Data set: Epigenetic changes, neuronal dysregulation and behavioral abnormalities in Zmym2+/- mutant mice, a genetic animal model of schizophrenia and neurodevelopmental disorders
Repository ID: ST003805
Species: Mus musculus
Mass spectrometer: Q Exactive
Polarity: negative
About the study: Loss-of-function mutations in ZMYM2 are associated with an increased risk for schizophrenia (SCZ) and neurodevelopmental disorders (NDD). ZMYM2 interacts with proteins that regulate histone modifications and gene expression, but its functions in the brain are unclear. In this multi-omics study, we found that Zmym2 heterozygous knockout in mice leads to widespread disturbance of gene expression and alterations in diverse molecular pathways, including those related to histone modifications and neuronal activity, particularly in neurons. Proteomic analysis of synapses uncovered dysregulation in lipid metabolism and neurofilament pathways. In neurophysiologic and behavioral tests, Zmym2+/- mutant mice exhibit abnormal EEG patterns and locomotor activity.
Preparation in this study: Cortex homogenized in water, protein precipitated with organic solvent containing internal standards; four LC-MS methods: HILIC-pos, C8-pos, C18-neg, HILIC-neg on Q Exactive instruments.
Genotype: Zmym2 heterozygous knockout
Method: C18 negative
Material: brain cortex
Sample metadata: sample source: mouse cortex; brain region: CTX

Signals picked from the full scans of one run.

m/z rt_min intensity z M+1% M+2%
131.036 18.89 1.6e6 1 7 -
83.025 18.89 1.0e6 - - -
149.989 18.89 7.9e5 - - -
130.041 18.89 6.2e5 1 5 18
145.052 18.89 6.1e5 - - -
133.052 18.89 4.9e5 - - -
157.052 18.89 4.4e5 - - -
120.057 18.89 4.2e5 - - -
172.063 18.89 4.0e5 - - -
118.041 18.89 2.9e5 - - -
132.057 18.89 2.8e5 - - -
171.067 18.89 2.7e5 - - -
213.089 18.89 2.6e5 - - -
92.025 18.89 2.6e5 - - -
135.895 18.89 6.5e5 - - -
110.008 18.89 6.3e5 1 3 -
133.999 18.90 1.7e6 - - -
133.999 18.95 1.4e6 - - -
146.011 18.95 8.2e5 - - -
107.036 18.95 3.3e5 - - -
131.036 18.97 1.2e6 1 6 -
145.052 18.97 7.4e5 - - -
83.025 18.97 7.3e5 1 2 -
107.044 18.97 6.4e5 - - -
130.041 18.97 4.4e5 - - -
133.052 18.97 3.9e5 - - -
157.052 18.97 3.1e5 - - -
172.063 18.97 2.9e5 - - -
120.057 18.97 2.8e5 - - -
118.041 18.97 2.6e5 - - -
107.036 18.97 1.3e6 - - -
90.009 18.97 4.9e5 - - -
150.004 18.98 2.9e5 - - -
150.004 19.00 3.1e5 - - -
134.000 19.00 1.9e6 - - -
136.892 19.00 1.7e6 - - -
146.011 19.00 1.1e6 - - -
136.892 19.03 1.2e6 - - -
131.036 19.03 9.0e5 - - -
116.928 19.04 5.3e5 - - -
158.939 19.05 6.8e5 - - -
136.891 19.05 1.3e6 - - -
131.036 19.09 2.1e6 - - -
133.999 19.09 1.7e6 - - -
107.036 19.09 1.6e6 1 4 6
145.052 19.09 1.3e6 1 7 -
136.891 19.09 1.2e6 - - -
90.009 19.09 1.1e6 - - -
83.025 19.09 8.7e5 - - -
130.041 19.09 7.0e5 - - -
116.025 19.09 6.7e5 - - -
157.052 19.09 6.2e5 - - -
116.928 19.09 5.5e5 - - -
172.063 19.09 5.3e5 - - -
133.052 19.09 4.9e5 - - -
120.057 19.09 4.6e5 - - -
92.025 19.09 4.5e5 - - -
118.041 19.09 4.1e5 - - -
117.020 19.09 3.9e5 - - -
91.030 19.09 3.7e5 - - -
132.057 19.09 3.2e5 - - -
158.047 19.09 2.9e5 - - -
213.089 19.09 2.9e5 - - -
147.068 19.09 2.8e5 - - -
121.052 19.09 2.6e5 - - -
171.067 19.09 2.5e5 - - -
135.895 19.09 4.9e5 - - -
136.891 19.12 1.2e6 - - -
107.036 19.12 5.9e5 - - -
116.025 19.12 3.4e5 - - -
92.025 19.12 2.9e5 - - -
131.036 19.12 9.3e5 - - -
130.041 19.12 3.2e5 1 9 -
107.044 19.12 2.6e5 - - -
133.999 19.13 1.8e6 - - -
145.052 19.13 4.9e5 - - -
106.041 19.16 2.2e6 - - -
131.036 19.16 5.5e5 - - -
133.999 19.18 2.0e6 - - -
136.891 19.18 1.3e6 - - -
146.011 19.18 1.2e6 - - -
89.024 19.18 6.9e5 - - -
149.989 19.18 5.7e5 - - -
139.015 19.18 5.5e5 - - -
284.267 19.18 5.5e5 - - -
149.975 19.18 2.8e5 - - -
83.025 19.19 1.1e6 - - -
149.988 19.19 6.8e5 - - -
131.036 19.20 1.7e6 - - -
130.041 19.20 5.3e5 - - -
157.052 19.20 4.4e5 - - -
107.036 19.20 1.4e6 - - -
90.009 19.20 9.9e5 - - -
107.044 19.20 6.6e5 - - -
116.025 19.20 4.9e5 - - -
117.021 19.20 3.4e5 - - -
92.025 19.20 3.0e5 - - -
133.999 19.22 1.4e6 - - -
107.036 19.23 1.4e6 - - -
145.052 19.23 9.5e5 - - -
